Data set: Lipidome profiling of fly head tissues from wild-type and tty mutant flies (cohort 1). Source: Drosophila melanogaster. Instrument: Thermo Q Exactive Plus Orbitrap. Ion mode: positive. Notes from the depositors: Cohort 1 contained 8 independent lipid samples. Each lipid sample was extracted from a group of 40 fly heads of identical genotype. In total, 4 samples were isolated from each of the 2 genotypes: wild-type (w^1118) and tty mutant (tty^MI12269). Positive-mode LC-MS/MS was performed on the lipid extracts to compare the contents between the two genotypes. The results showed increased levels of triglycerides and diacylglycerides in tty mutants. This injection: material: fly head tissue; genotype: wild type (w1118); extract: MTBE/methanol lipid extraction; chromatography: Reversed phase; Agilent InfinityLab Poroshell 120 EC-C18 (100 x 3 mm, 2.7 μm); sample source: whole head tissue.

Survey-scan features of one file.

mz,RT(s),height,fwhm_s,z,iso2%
327.078,479,4.3e5,21,1,-
463.136,479,1.4e5,12,-,-
300.309,479,4.6e5,12,1,-
451.909,479,3.0e5,23,1,24
436.290,479,2.2e5,11,1,-
740.433,479,5.1e4,10,-,-
321.287,479,5.0e4,13,-,-
495.340,480,1.5e5,9,1,-
810.521,480,1.1e5,12,-,-
307.094,480,1.1e5,27,-,-
479.940,480,6.7e4,22,-,-
321.149,480,5.8e4,12,-,-
844.281,480,9.1e4,17,1,-
349.141,480,7.4e4,14,-,-
473.327,481,1.8e5,11,1,-
435.885,481,9.6e4,23,-,-
414.277,481,2.8e5,11,2,-
928.620,481,1.3e5,13,1,-
811.524,482,5.3e4,12,1,-
445.918,482,4.2e5,24,-,-
431.891,482,2.8e5,24,-,-
766.494,482,2.3e5,11,1,12
475.946,482,1.9e5,23,-,-
331.188,482,7.3e4,19,1,-
452.870,483,4.8e5,23,1,-
392.264,483,2.6e5,12,2,-
884.594,483,2.5e5,12,1,14
473.829,483,1.0e5,10,2,-
468.844,483,7.2e4,20,-,-
470.841,483,6.9e4,18,-,-
650.138,483,6.5e4,13,-,-
450.873,483,2.5e5,21,1,-
451.314,483,1.9e5,11,2,-
473.949,483,9.7e4,22,-,-
842.574,484,5.9e4,12,-,-
436.879,485,2.3e5,23,-,-
477.943,485,1.5e5,22,1,-
722.468,486,4.2e5,12,1,10
841.571,486,2.0e5,12,-,-
328.215,486,1.8e5,15,-,-
595.288,486,1.4e5,18,-,-
429.301,487,1.9e5,12,2,-
407.288,487,1.5e5,11,1,-
448.918,487,8.0e4,22,-,-
450.915,487,7.5e4,21,-,-
454.867,487,3.9e5,22,1,45
362.187,487,5.5e4,17,-,-
840.568,488,4.1e5,13,-,-
335.258,488,8.5e4,17,-,-
416.258,488,5.6e4,10,-,-
431.262,488,4.7e5,19,-,-
416.243,488,2.6e5,22,1,-
381.110,488,1.3e5,20,1,-
407.789,488,6.8e4,11,2,-
724.451,488,5.9e4,11,1,-
319.169,488,5.7e4,11,-,-
600.468,489,6.6e4,12,-,-
572.291,489,5.6e4,11,-,-
355.153,489,5.1e4,15,-,-
542.249,489,6.9e4,17,1,-
389.215,490,2.0e5,21,1,-
354.206,490,1.0e5,11,-,-
375.290,490,6.2e4,11,-,-
359.163,490,5.1e4,12,-,-
333.334,490,2.6e5,12,1,-
512.416,490,2.0e5,15,1,-
680.425,490,1.2e5,13,-,-
337.180,490,1.1e5,11,-,-
577.277,490,7.0e4,14,-,-
639.371,490,5.2e4,11,-,-
532.286,490,5.1e4,9,-,-
556.442,491,1.3e5,15,1,-
432.265,491,6.2e4,21,-,-
520.267,491,5.0e5,18,1,-
571.288,491,1.8e5,19,-,-
374.196,491,1.1e5,21,-,-
468.389,492,3.3e5,15,-,-
355.215,492,1.8e5,15,-,-
636.399,492,1.4e5,13,-,-
385.274,492,8.0e4,10,2,-
351.176,492,8.0e4,10,-,-
593.270,492,6.0e4,16,-,-
329.316,492,4.4e5,13,1,-
592.372,492,1.9e5,14,1,-
337.314,492,9.8e4,14,-,-
465.249,492,9.3e4,12,-,-
371.198,492,9.0e4,11,-,-
318.300,492,8.5e4,19,-,-
416.267,493,5.5e5,15,-,-
504.320,493,4.8e5,15,1,4
424.363,493,3.1e5,13,1,-
548.346,493,2.4e5,14,1,-
372.241,493,1.7e5,15,1,-
352.170,493,1.5e5,10,1,-
496.267,493,1.0e5,19,-,-
410.326,493,9.9e4,11,1,-
381.340,493,7.3e4,13,-,-
572.437,493,6.8e4,13,-,-
350.173,493,4.5e5,11,-,-
319.284,493,1.9e5,16,-,-
